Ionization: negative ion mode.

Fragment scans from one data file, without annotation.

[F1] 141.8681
141.868  1000; 91.983  13; 78.998  12; 104.986  11; 86.037  10

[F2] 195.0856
195.086  1000; 180.063  23; 103.920  14

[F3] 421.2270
80.965  1000; 421.228  287

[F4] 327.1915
185.007  1000; 184.015  228; 183.013  124; 102.949  111; 136.910  78; 146.939  58; 92.920  54; 70.022  43; 199.024  29; 190.928  28; 200.032  24

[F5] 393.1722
325.185  1000; 183.012  118; 69.137  39

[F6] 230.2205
69.100  1000; 175.942  817; 230.221  771; 187.943  629; 99.926  531; 129.936  523; 142.944  470; 186.934  457; 100.933  452; 157.931  427; 84.939  285; 143.952  284; 116.928  178; 85.947  168; 181.898  148; 98.954  140; 141.936  140; 113.941  128; 185.885  106; 101.941  85; 115.921  83; 50.022  78; 131.072  77; 97.946  72; 77.913  71

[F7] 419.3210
230.220  1000; 255.233  953; 128.901  257; 58.015  92; 138.946  89

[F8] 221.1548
221.155  1000; 51.992  11; 91.959  10; 50.900  10; 96.960  9; 176.962  9; 134.841  9; 95.024  8

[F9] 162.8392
162.839  1000; 61.988  164; 69.898  63; 87.925  11; 86.097  10

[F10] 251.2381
251.238  1000; 94.410  43; 161.624  43; 189.278  43; 105.011  42; 93.785  41; 214.669  39; 82.939  35

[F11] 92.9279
92.928  1000; 69.229  214; 69.937  35; 54.984  23; 65.596  21; 72.478  19; 69.848  16

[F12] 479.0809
169.016  1000; 323.020  747; 255.233  598; 149.009  312; 96.960  295; 169.028  157; 167.020  145; 181.008  70; 324.022  70; 413.068  63; 341.030  57; 333.928  55; 96.976  55; 103.007  54; 218.022  53; 189.184  51; 271.293  50; 56.934  50; 55.904  49; 463.834  48; 262.121  46; 95.026  46

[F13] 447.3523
258.252  1000; 69.939  983; 258.053  317; 305.083  317; 154.161  146; 78.063  145; 430.343  142; 444.022  142; 438.013  136; 311.168  132; 427.251  129; 65.992  125; 87.086  125

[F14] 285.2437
59.014  1000; 285.244  478

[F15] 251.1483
251.149  1000; 71.848  128; 136.631  110; 128.026  101

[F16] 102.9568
69.188  1000; 69.178  770; 79.541  77; 97.259  76; 71.622  71; 65.193  70; 54.486  69; 73.509  68; 101.398  67; 63.234  63; 89.448  63; 70.423  61; 65.404  58

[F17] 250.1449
250.145  1000; 70.574  15; 69.952  14

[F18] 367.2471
59.014  1000; 299.260  807; 108.990  101; 94.102  97

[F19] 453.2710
389.254  1000; 407.267  931; 152.968  195; 76.970  144; 112.985  43; 62.936  40; 346.195  40; 59.967  39; 107.926  35; 165.971  34; 224.042  33; 248.739  33; 65.969  33; 118.920  33; 60.960  33; 282.050  32; 432.023  32

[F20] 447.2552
447.257  1000; 305.083  168; 258.053  135; 403.360  50; 278.058  49; 183.950  38; 58.057  36; 181.792  36; 411.218  36; 197.042  36; 106.081  35; 313.386  30

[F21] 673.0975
323.020  1000; 98.972  730; 169.027  317; 343.026  279; 96.976  209; 341.031  158; 189.034  104; 152.985  94; 324.020  85; 321.024  65; 181.009  57; 78.966  52; 344.028  50; 325.018  39; 342.031  26

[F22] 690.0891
61.988  1000

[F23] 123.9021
123.902  1000; 70.103  69; 70.889  23; 70.094  15; 102.011  8; 104.980  7; 95.034  7; 79.981  7; 104.055  7; 54.970  7; 80.908  7; 57.957  7

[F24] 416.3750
315.875  1000; 64.085  923; 325.056  868; 249.775  859; 234.042  839; 304.867  791

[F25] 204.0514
106.041  1000; 61.988  53
